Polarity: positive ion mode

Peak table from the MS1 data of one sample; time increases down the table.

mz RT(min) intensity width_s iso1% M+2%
273.166 3.14 1.4e4 4 - -
696.435 3.14 1.3e4 2 33 -
717.343 3.14 1.0e4 2 77 -
701.387 3.14 6.3e3 2 - -
300.128 3.14 4.3e3 2 - -
239.088 3.15 2.0e4 4 - -
627.296 3.15 5.8e3 3 - -
173.080 3.15 4.2e3 3 - -
126.991 3.15 4.0e3 4 - -
543.010 3.15 1.5e4 2 78 -
718.354 3.15 1.5e4 3 80 -
217.107 3.15 7.6e3 4 - -
467.933 3.15 7.6e3 2 - -
627.545 3.15 6.6e3 3 47 -
736.323 3.15 6.5e3 2 - -
896.380 3.15 5.9e3 2 64 -
543.759 3.15 5.8e3 2 - -
954.324 3.15 4.5e3 2 - -
603.595 3.16 2.2e4 2 106 -
543.262 3.16 1.9e4 2 10 -
723.675 3.16 1.8e4 2 110 -
623.567 3.16 1.4e4 2 93 -
934.848 3.16 1.3e4 2 89 -
942.835 3.16 1.3e4 2 103 -
905.194 3.16 1.1e4 2 69 -
641.541 3.16 1.0e4 2 80 -
621.567 3.16 8.5e3 2 74 -
468.430 3.16 7.8e3 2 - -
636.220 3.16 6.7e3 2 92 -
819.361 3.16 6.5e3 2 44 -
712.370 3.16 6.4e3 3 - -
926.860 3.16 6.3e3 2 51 -
552.753 3.16 6.2e3 2 - -
543.765 3.16 5.9e3 3 - -
731.334 3.16 5.3e3 2 - -
481.411 3.16 5.3e3 2 73 -
894.343 3.16 5.1e3 2 - -
598.290 3.16 4.7e3 2 70 -
552.998 3.16 4.3e3 2 - -
961.804 3.16 4.2e3 2 108 -
468.677 3.16 4.2e3 2 - -
218.977 3.16 4.0e3 7 - -
780.455 3.16 1.6e4 2 32 -
785.411 3.16 1.2e4 2 36 -
495.599 3.16 9.2e3 3 99 -
390.737 3.16 7.9e3 2 - -
481.656 3.16 5.0e3 2 - -
393.207 3.16 4.7e3 3 - -
399.247 3.16 4.4e3 2 - -
182.191 3.17 1.9e4 2 13 -
661.093 3.17 7.0e3 2 - -
660.840 3.17 6.8e3 2 89 -
609.306 3.17 4.4e3 2 - -
569.269 3.17 7.4e3 2 102 -
894.826 3.19 1.8e4 3 - -
894.626 3.19 1.5e4 2 - -
895.229 3.19 1.3e4 3 - -
894.423 3.19 7.2e3 2 - -
895.428 3.19 6.7e3 2 - -
895.024 3.19 1.6e4 3 - -
740.456 3.19 1.1e4 1 30 -
537.700 3.19 6.1e3 2 45 -
554.017 3.19 5.8e3 2 - -
553.768 3.19 5.6e3 1 84 -
370.734 3.19 5.0e3 2 - -
800.406 3.19 4.8e3 2 - -
800.923 3.19 4.7e3 2 - -
126.995 3.19 4.5e3 4 - -
757.392 3.20 5.3e3 3 - -
757.044 3.20 4.6e3 3 - -
670.658 3.21 1.6e4 2 107 -
255.942 3.21 1.1e4 4 - -
412.747 3.21 7.9e3 3 44 -
764.376 3.21 7.5e3 2 135 -
561.545 3.21 7.1e3 1 - -
503.998 3.21 6.7e3 2 - -
742.396 3.21 6.0e3 3 111 -
551.804 3.21 5.9e3 2 - -
747.719 3.21 5.3e3 2 131 -
512.728 3.21 5.1e3 2 - -
552.055 3.21 4.7e3 2 - -
218.974 3.21 4.4e3 4 - -
503.247 3.21 2.4e4 2 69 -
503.494 3.21 2.3e4 3 - -
824.480 3.21 1.3e4 2 33 -
421.260 3.21 7.3e3 2 43 -
430.244 3.21 7.1e3 2 - -
423.736 3.21 6.4e3 2 - -
257.979 3.21 4.5e3 5 - -
188.070 3.21 4.2e3 5 - -
565.804 3.22 1.6e4 2 62 -
112.978 3.22 1.5e4 261 - -
613.294 3.22 6.2e3 2 - -
390.187 3.22 5.6e3 2 54 -
829.440 3.23 1.5e4 3 71 -
952.454 3.23 4.1e3 3 - -
882.414 3.23 1.5e4 2 - -
840.949 3.23 1.2e4 2 79 -
738.905 3.23 8.8e3 2 106 -
573.616 3.23 8.4e3 2 99 -
279.096 3.23 8.1e3 7 - -
430.467 3.23 7.9e3 2 - -
430.722 3.23 6.6e3 2 - -
879.021 3.23 5.9e3 2 - -
784.494 3.23 5.7e3 2 - -
392.750 3.23 4.9e3 1 58 -
565.948 3.23 4.6e3 2 - -
879.226 3.23 4.6e3 3 - -
879.421 3.23 4.3e3 3 - -
729.028 3.23 4.2e3 2 - -
789.437 3.23 4.0e3 1 - -
401.263 3.23 4.0e3 2 - -
882.216 3.24 1.8e4 2 - -
882.013 3.24 1.4e4 2 25 -
735.520 3.24 8.9e3 3 - -
843.609 3.24 8.1e3 3 - -
431.707 3.24 7.2e3 2 - -
882.820 3.24 6.9e3 2 - -
881.813 3.24 5.9e3 2 - -
843.003 3.24 4.7e3 2 64 -
889.606 3.24 4.4e3 2 - -
728.855 3.24 4.2e3 1 85 -
882.622 3.24 8.6e3 3 - -
843.210 3.24 8.2e3 2 - -
843.809 3.24 5.8e3 2 - -
878.816 3.24 4.0e3 2 - -
645.597 3.25 1.1e4 2 49 -
405.678 3.25 5.7e3 3 57 -
545.305 3.25 5.5e3 2 92 -
626.836 3.25 5.4e3 2 41 -
941.052 3.25 4.9e3 3 - -
940.843 3.25 4.6e3 2 - -
860.118 3.25 4.4e3 2 121 -
257.975 3.25 4.4e3 3 - -
655.085 3.25 4.3e3 2 - -
580.311 3.25 1.2e4 2 52 -
443.273 3.25 8.9e3 2 - -
868.507 3.25 8.6e3 2 37 -
645.346 3.25 8.2e3 2 104 -
540.264 3.25 7.0e3 2 - -
434.758 3.25 6.9e3 2 - -
540.017 3.25 6.8e3 2 75 -
545.557 3.25 6.7e3 2 - -
873.455 3.25 6.6e3 2 - -
445.750 3.25 5.8e3 2 - -
772.402 3.25 4.6e3 2 54 -
726.740 3.25 4.1e3 2 102 -
940.641 3.25 4.1e3 3 - -
415.290 3.26 2.0e4 2 28 -
625.649 3.26 8.5e3 2 102 -
622.345 3.26 5.0e3 2 61 -
900.836 3.26 1.1e4 2 - -
901.431 3.26 4.8e3 2 - -
449.201 3.26 4.2e3 3 57 -
939.834 3.26 4.1e3 2 - -
259.203 3.27 2.2e4 3 13 -
932.050 3.27 1.7e4 2 - -
932.251 3.27 1.5e4 2 - -
931.849 3.27 1.3e4 2 32 -
932.449 3.27 1.2e4 2 - -
203.063 3.27 1.0e4 4 17 -
901.041 3.27 9.5e3 3 - -
900.626 3.27 8.2e3 2 - -
901.227 3.27 7.9e3 2 - -
932.651 3.27 6.8e3 3 - -
126.990 3.27 4.4e3 8 - -
449.450 3.27 4.4e3 2 - -
739.152 3.27 8.3e3 3 50 -
666.346 3.27 7.6e3 2 75 -
553.471 3.27 6.0e3 3 - -
414.766 3.27 4.9e3 2 - -
692.092 3.27 4.9e3 2 - -
828.514 3.27 4.3e3 2 - -
567.291 3.27 4.3e3 3 54 -
553.875 3.28 7.6e3 3 - -
617.303 3.28 7.0e3 3 43 -
591.528 3.28 7.0e3 2 - -
591.731 3.28 6.7e3 2 - -
691.841 3.28 5.5e3 3 58 -
847.737 3.28 5.4e3 2 83 -
740.701 3.28 5.3e3 1 119 -
881.945 3.28 5.2e3 2 95 -
567.300 3.28 4.9e3 2 - -
645.545 3.28 4.3e3 2 - -
591.931 3.28 4.2e3 2 - -
279.092 3.28 8.9e3 6 - -
636.058 3.28 6.8e3 2 - -
636.306 3.28 5.3e3 2 - -
554.077 3.28 5.0e3 3 - -
617.547 3.28 4.3e3 2 - -
616.799 3.28 4.2e3 2 - -
613.283 3.28 4.0e3 2 94 -
920.652 3.29 1.9e4 3 - -
465.288 3.29 1.1e4 2 55 -
921.253 3.29 7.3e3 3 - -
584.354 3.29 7.3e3 3 54 -
586.832 3.29 5.7e3 2 - -
912.538 3.29 5.5e3 2 39 -
613.529 3.29 5.1e3 2 - -
581.285 3.29 4.0e3 2 - -
